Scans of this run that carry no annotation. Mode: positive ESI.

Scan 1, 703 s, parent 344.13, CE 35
163.0634 [4] | 164.0782 [6] | 272.2162 [3] | 307.8313 [3] | 325.9829 [100] | 327.1166 [6]

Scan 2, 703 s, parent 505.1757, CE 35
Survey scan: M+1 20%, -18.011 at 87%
162.8826 [10] | 325.0824 [74] | 342.6551 [9] | 413.8556 [8] | 486.9958 [100]

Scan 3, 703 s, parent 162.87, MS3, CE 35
144.9841 [100]

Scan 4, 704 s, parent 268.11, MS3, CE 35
212.0560 [100] | 252.1748 [5]

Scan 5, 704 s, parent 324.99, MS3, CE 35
222.6938 [100]

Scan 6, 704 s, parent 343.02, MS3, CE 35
325.0491 [100]

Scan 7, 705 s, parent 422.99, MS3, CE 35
144.9724 [14] | 225.1317 [14] | 261.0738 [100] | 324.9974 [42] | 396.6716 [14]

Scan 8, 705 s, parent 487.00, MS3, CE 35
324.9714 [31] | 368.5152 [22] | 406.7842 [100]

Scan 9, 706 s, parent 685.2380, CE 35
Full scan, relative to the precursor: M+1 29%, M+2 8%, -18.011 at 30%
324.8804 [30] | 342.9972 [100] | 358.0317 [6] | 392.3541 [11] | 401.1378 [6] | 486.8967 [37] | 504.2947 [54] | 505.2277 [32] | 558.7041 [13] | 599.6281 [17] | 621.5900 [14] | 641.3060 [14] | 648.5392 [20] | 666.9514 [91]

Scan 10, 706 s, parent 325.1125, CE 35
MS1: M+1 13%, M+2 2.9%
126.9179 [10] | 144.9583 [36] | 162.8422 [100] | 246.9248 [4] | 252.7604 [10] | 258.9175 [5] | 268.1614 [21] | 269.2663 [10] | 270.9263 [61] | 288.8606 [87] | 307.0013 [11]

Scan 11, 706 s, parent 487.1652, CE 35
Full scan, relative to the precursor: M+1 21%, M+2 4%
144.8843 [4] | 162.8089 [13] | 271.1612 [4] | 288.9007 [33] | 306.9705 [5] | 325.0623 [100]

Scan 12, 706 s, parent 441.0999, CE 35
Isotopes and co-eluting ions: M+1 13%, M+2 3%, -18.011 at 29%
260.9355 [24] | 278.9274 [24] | 324.9446 [36] | 342.9478 [52] | 387.1593 [4] | 423.0145 [100]

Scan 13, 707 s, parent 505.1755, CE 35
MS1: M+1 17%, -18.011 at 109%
162.8048 [4] | 270.9532 [3] | 324.9599 [100] | 342.7727 [22] | 414.0838 [5] | 486.9123 [67]

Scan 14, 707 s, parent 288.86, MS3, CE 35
99.1577 [7] | 117.0442 [10] | 126.8072 [39] | 142.9248 [27] | 144.9211 [26] | 162.7454 [52] | 179.0850 [39] | 194.8720 [26] | 211.0506 [37] | 224.8329 [24] | 228.7997 [29] | 252.9748 [13] | 271.0877 [100] | 272.4462 [18]

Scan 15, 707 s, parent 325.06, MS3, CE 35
97.0021 [11] | 127.0660 [4] | 145.1410 [5] | 162.9514 [100] | 199.0285 [6] | 229.2353 [21] | 253.1874 [31] | 271.0133 [37] | 285.5300 [5] | 289.0660 [64]

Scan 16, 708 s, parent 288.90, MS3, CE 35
117.0922 [10] | 127.0862 [37] | 241.1299 [6] | 262.5925 [16] | 270.1861 [5] | 271.1077 [100]

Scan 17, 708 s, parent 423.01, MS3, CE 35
171.1520 [30] | 225.0648 [65] | 258.1962 [11] | 259.3152 [37] | 261.0198 [93] | 265.3678 [18] | 325.1433 [100]

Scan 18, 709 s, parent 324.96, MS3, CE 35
162.9562 [58] | 214.4853 [60] | 256.2353 [100]

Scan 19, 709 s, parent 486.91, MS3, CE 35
325.2908 [100] | 427.6007 [55]

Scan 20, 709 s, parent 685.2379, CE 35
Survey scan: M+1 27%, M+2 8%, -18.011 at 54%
223.1331 [4] | 324.9522 [22] | 342.9806 [62] | 486.9350 [20] | 504.8244 [27] | 648.8663 [28] | 666.8348 [100]

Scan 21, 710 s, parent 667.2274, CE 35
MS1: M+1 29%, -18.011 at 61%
325.0280 [54] | 342.7357 [27] | 451.2477 [3] | 485.8297 [6] | 486.8525 [83] | 505.0200 [26] | 613.1870 [6] | 648.9277 [100]

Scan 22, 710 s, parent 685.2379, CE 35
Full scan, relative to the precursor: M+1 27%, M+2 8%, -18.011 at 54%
236.2542 [32] | 314.7891 [55] | 325.1850 [100] | 363.2639 [28] | 365.4069 [15] | 403.3383 [36] | 411.2522 [55] | 493.1603 [38] | 517.3052 [25] | 525.3168 [52] | 601.1025 [15] | 605.2692 [90] | 609.1636 [91] | 649.5153 [18] | 650.5971 [46]

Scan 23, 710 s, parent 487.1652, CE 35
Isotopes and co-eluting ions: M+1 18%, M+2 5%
144.8429 [7] | 162.8186 [10] | 258.8997 [4] | 271.0438 [4] | 288.9595 [29] | 306.8650 [3] | 324.9096 [100] | 469.0141 [4]

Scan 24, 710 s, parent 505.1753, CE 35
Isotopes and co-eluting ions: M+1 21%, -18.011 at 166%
162.9056 [10] | 288.9396 [9] | 324.9260 [100] | 326.1098 [7] | 343.2283 [5] | 469.3990 [3] | 471.8236 [5] | 486.8875 [65] | 487.6667 [8]

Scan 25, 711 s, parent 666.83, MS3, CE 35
318.2236 [100] | 324.4186 [66] | 404.0484 [29]

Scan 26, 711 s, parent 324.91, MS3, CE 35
144.8802 [28] | 163.0173 [71] | 271.2549 [100] | 289.1378 [20]

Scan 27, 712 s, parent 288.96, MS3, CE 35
126.9802 [54] | 145.2128 [26] | 271.2775 [100]

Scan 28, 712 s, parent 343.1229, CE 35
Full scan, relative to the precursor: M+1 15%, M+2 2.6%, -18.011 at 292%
162.9583 [9] | 288.9356 [5] | 324.3237 [10] | 324.9565 [100] | 325.8897 [5]

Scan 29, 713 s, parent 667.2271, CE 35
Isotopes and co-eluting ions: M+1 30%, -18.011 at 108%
237.1788 [3] | 288.9178 [5] | 318.1733 [6] | 324.8926 [100] | 326.2590 [3] | 342.8727 [36] | 469.0772 [4] | 486.3271 [29] | 487.0134 [40] | 504.9135 [20] | 522.3369 [5] | 648.4614 [36] | 649.1111 [74]

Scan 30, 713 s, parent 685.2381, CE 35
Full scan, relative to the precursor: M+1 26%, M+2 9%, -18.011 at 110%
209.9644 [9] | 306.7668 [4] | 325.0278 [31] | 342.8138 [56] | 358.2147 [7] | 367.9396 [9] | 371.2010 [8] | 403.8228 [11] | 410.1544 [5] | 416.4087 [18] | 485.4386 [6] | 486.6634 [27] | 504.3470 [38] | 504.9590 [8] | 638.9880 [8] | 648.0170 [5] | 666.8334 [100] | 667.7888 [23]

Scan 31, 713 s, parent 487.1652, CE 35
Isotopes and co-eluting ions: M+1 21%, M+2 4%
162.8705 [8] | 258.7089 [4] | 270.9990 [6] | 288.8203 [34] | 306.7578 [4] | 324.9229 [100]

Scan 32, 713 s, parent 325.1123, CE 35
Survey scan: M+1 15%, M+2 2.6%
144.9440 [5] | 163.9398 [9] | 254.1859 [6] | 269.1922 [7] | 272.0538 [23] | 289.8521 [100] | 308.1036 [5]

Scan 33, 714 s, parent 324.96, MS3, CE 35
144.3348 [21] | 144.9572 [25] | 163.0478 [100] | 257.3532 [9] | 270.9353 [25] | 283.1741 [11] | 288.9087 [56] | 307.0129 [32]

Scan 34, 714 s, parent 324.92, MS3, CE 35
162.5148 [13] | 271.2140 [41] | 287.7565 [22] | 288.8729 [100]

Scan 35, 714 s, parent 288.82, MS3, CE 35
135.0821 [100] | 140.9475 [36] | 152.7331 [70] | 271.2185 [41]

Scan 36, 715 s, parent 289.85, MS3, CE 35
242.0401 [88] | 272.3190 [100]

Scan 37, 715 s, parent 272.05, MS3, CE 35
127.0018 [24] | 148.0083 [11] | 184.2098 [18] | 186.1326 [14] | 190.1620 [14] | 193.0119 [13] | 236.0251 [18] | 241.6653 [35] | 254.0311 [100]

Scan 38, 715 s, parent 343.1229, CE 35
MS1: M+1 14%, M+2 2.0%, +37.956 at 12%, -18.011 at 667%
162.8348 [8] | 180.9888 [6] | 288.8564 [11] | 289.9507 [4] | 306.9605 [4] | 324.8910 [100] | 325.9922 [7]

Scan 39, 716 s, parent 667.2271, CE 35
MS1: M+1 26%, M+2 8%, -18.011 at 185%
220.8452 [4] | 265.0979 [6] | 289.0129 [5] | 307.3293 [5] | 324.9102 [47] | 325.6702 [9] | 343.0542 [31] | 485.7159 [7] | 486.8007 [42] | 488.2564 [17] | 504.7029 [22] | 527.1021 [18] | 577.3171 [3] | 648.7191 [100] | 649.3887 [14]

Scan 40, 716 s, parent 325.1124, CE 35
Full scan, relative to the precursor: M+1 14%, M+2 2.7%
145.0182 [4] | 163.0204 [10] | 163.9212 [9] | 247.1175 [3] | 248.0108 [6] | 253.9303 [18] | 258.2990 [3] | 259.7829 [21] | 269.2060 [18] | 272.0521 [27] | 290.0626 [100] | 308.0589 [11]

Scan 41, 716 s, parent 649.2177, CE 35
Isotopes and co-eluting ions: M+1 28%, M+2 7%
289.0605 [7] | 290.1064 [10] | 324.7799 [26] | 326.1789 [100] | 366.3500 [14] | 421.0319 [13] | 487.7836 [7] | 520.7093 [4]

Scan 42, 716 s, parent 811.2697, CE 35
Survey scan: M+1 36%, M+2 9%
469.4695 [65] | 487.0852 [69] | 505.0447 [53] | 671.5316 [100]

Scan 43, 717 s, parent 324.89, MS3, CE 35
144.8532 [9] | 162.5781 [100] | 163.2411 [55] | 246.4144 [26] | 259.0355 [18] | 270.2643 [9] | 271.1351 [48] | 288.8781 [64] | 305.7241 [9] | 307.3230 [16]

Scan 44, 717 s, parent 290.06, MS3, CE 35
128.0116 [45] | 156.1838 [18] | 162.8385 [33] | 163.5495 [19] | 206.8263 [18] | 224.0805 [43] | 242.2415 [70] | 253.9160 [100] | 261.8481 [12] | 272.1635 [94]

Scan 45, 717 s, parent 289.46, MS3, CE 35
189.7245 [42] | 226.1469 [100]

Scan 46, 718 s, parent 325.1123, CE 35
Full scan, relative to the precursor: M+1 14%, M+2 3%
127.9394 [4] | 144.9217 [6] | 162.8957 [6] | 163.9550 [4] | 253.9838 [16] | 259.2007 [10] | 259.9750 [14] | 268.2152 [4] | 269.2197 [26] | 272.0337 [38] | 289.9921 [100] | 308.0960 [16]

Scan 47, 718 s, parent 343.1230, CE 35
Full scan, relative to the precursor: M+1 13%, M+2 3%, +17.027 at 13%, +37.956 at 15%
162.8465 [7] | 252.9113 [6] | 271.1324 [3] | 289.0517 [17] | 290.0303 [10] | 306.9763 [4] | 325.0275 [100] | 326.0240 [21]

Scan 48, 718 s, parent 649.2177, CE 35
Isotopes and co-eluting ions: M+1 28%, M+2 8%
259.0712 [11] | 290.0483 [17] | 308.9597 [13] | 324.9948 [25] | 326.0813 [100] | 421.6788 [20] | 485.4719 [44] | 486.5430 [6] | 591.4890 [8] | 631.8781 [55] | 633.6008 [15]

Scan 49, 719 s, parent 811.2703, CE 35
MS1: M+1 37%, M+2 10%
289.2924 [58] | 324.8452 [19] | 507.1193 [28] | 638.3749 [50] | 739.8905 [100] | 764.5527 [18]

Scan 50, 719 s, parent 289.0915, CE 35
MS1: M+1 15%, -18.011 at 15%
126.9302 [22] | 144.9692 [6] | 170.9239 [5] | 180.8910 [6] | 187.1006 [8] | 192.9637 [4] | 198.9370 [9] | 207.0162 [10] | 211.0552 [7] | 213.0079 [4] | 223.0271 [11] | 225.1101 [10] | 241.2097 [7] | 243.0182 [6] | 253.0158 [54] | 259.2209 [9] | 261.1096 [9] | 271.0230 [100]

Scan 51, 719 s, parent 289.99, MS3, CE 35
169.8819 [57] | 194.1323 [39] | 233.8154 [100] | 244.0862 [39] | 272.0034 [56]

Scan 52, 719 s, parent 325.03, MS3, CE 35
119.0850 [28] | 162.6605 [56] | 173.0548 [23] | 229.1846 [17] | 270.7867 [100] | 276.5861 [39] | 289.0126 [34]

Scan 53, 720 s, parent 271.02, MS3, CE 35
98.7430 [14] | 114.5528 [16] | 126.8804 [10] | 129.0073 [7] | 145.0179 [8] | 163.1347 [35] | 165.0195 [5] | 181.2459 [5] | 211.1758 [18] | 225.1861 [25] | 235.2749 [8] | 243.1894 [8] | 252.9659 [100]

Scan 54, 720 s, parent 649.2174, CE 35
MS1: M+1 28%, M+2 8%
188.0693 [24] | 192.9692 [20] | 221.2162 [7] | 270.9516 [11] | 307.0947 [21] | 324.8117 [30] | 326.0492 [100] | 366.8187 [15] | 487.7266 [48]

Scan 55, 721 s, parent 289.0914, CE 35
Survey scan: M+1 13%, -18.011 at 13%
126.9132 [32] | 136.9554 [5] | 186.9769 [3] | 207.0978 [4] | 210.9123 [15] | 222.9891 [15] | 224.9899 [7] | 229.1238 [3] | 235.0336 [9] | 240.9563 [6] | 252.9971 [51] | 261.0924 [4] | 271.0603 [100]

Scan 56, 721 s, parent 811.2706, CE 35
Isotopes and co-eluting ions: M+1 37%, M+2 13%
527.2358 [25] | 599.7115 [100] | 612.8179 [57] | 636.5023 [65] | 688.3152 [39] | 776.0181 [34]

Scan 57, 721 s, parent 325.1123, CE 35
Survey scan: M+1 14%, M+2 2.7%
144.9214 [6] | 146.9709 [6] | 164.8839 [9] | 224.8897 [4] | 248.7274 [6] | 255.0568 [7] | 270.9100 [5] | 273.0094 [20] | 288.9173 [24] | 290.3339 [26] | 291.0445 [100] | 309.0176 [12]

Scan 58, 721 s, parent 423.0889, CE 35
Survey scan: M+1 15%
162.8509 [4] | 242.7228 [5] | 260.9216 [47] | 289.0728 [13] | 325.0257 [100]

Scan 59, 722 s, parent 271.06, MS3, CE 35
94.7747 [4] | 126.8195 [15] | 145.0198 [10] | 169.2249 [8] | 181.1376 [5] | 188.9310 [5] | 198.7412 [5] | 214.8229 [12] | 217.0254 [4] | 223.0434 [15] | 235.1376 [8] | 243.4212 [5] | 253.1165 [100]

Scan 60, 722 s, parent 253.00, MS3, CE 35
94.9517 [34] | 96.3099 [100] | 127.0117 [32] | 179.0550 [22] | 192.1701 [33] | 193.2220 [48] | 197.1270 [67] | 209.0215 [51] | 241.5439 [96]

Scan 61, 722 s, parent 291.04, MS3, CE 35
98.9651 [9] | 123.0782 [10] | 164.8825 [13] | 208.9141 [4] | 230.9323 [7] | 245.0190 [10] | 255.0674 [100] | 263.0422 [39] | 272.9151 [80]

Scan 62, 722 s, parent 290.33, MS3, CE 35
89.9002 [69] | 216.2541 [100]

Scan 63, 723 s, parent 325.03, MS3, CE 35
114.5530 [4] | 162.9325 [24] | 204.8220 [10] | 229.1122 [3] | 240.4277 [7] | 241.1167 [8] | 246.9241 [10] | 253.0321 [5] | 258.4109 [13] | 259.0916 [6] | 271.2669 [14] | 286.9388 [7] | 288.7795 [100] | 289.4504 [6] | 307.1393 [7]

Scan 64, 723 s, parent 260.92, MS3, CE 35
162.9034 [23] | 169.0730 [44] | 173.7607 [28] | 224.8663 [79] | 242.7592 [100]

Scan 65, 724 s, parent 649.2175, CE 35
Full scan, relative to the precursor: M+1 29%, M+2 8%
259.1107 [3] | 288.9680 [10] | 307.0112 [4] | 325.0798 [100] | 450.8935 [5] | 486.7696 [20]

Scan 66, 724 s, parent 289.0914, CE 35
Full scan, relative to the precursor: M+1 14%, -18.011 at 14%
126.9761 [12] | 140.9667 [4] | 144.8888 [13] | 162.9231 [8] | 178.9656 [5] | 199.1456 [5] | 206.9674 [6] | 211.0138 [11] | 213.0159 [6] | 214.0085 [4] | 223.0372 [6] | 224.9707 [9] | 229.1928 [4] | 241.0271 [7] | 243.1295 [9] | 253.0654 [69] | 260.9792 [11] | 270.9460 [100]

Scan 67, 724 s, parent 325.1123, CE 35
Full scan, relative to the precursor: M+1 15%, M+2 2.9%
146.8625 [4] | 164.9283 [5] | 249.0682 [4] | 259.2736 [5] | 260.8272 [15] | 270.9898 [6] | 272.9541 [19] | 288.9143 [17] | 290.8789 [100] | 309.3063 [10]

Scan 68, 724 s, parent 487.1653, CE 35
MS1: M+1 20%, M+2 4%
163.8363 [10] | 175.1772 [5] | 271.0229 [5] | 272.0139 [3] | 289.8130 [25] | 306.8519 [6] | 307.9450 [9] | 325.0143 [36] | 326.0183 [100] | 392.3199 [3] | 452.0815 [9]

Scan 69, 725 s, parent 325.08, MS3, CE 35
144.8566 [66] | 225.0482 [46] | 252.8322 [11] | 258.4019 [31] | 259.0329 [11] | 270.6249 [51] | 288.9219 [100]

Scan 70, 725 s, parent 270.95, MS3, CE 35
106.9362 [21] | 108.6985 [50] | 126.9860 [35] | 145.2153 [27] | 152.9281 [64] | 159.2648 [20] | 181.2478 [27] | 186.9669 [18] | 193.0720 [100] | 207.1439 [44] | 222.7198 [14] | 228.2866 [45] | 235.2296 [52] | 243.2842 [43] | 253.2878 [73]

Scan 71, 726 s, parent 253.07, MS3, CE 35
98.9133 [37] | 126.8793 [57] | 132.8701 [18] | 169.0894 [23] | 179.1766 [87] | 188.8683 [18] | 192.8709 [48] | 194.8445 [40] | 197.2655 [84] | 206.9982 [79] | 225.0213 [100] | 235.0399 [98]

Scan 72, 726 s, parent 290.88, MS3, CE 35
147.0571 [51] | 164.8358 [31] | 249.3412 [29] | 253.0204 [100] | 254.9971 [58] | 272.8730 [56]

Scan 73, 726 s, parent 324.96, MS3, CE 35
144.4926 [4] | 162.8789 [13] | 194.9720 [4] | 204.4739 [4] | 217.0202 [3] | 222.5441 [4] | 247.0009 [9] | 258.5139 [16] | 259.2200 [3] | 270.9769 [15] | 288.2164 [7] | 288.9764 [100]

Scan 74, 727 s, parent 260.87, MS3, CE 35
126.9139 [100] | 194.1416 [35] | 195.1626 [18] | 225.0292 [13] | 242.7926 [59]

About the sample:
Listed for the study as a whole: food metagenome, blank sample
Mass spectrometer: LTQ-FT (Thermo Fisher Scientific)
This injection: food: Lactic acid bacteria beverages; organism: food metagenome
Project: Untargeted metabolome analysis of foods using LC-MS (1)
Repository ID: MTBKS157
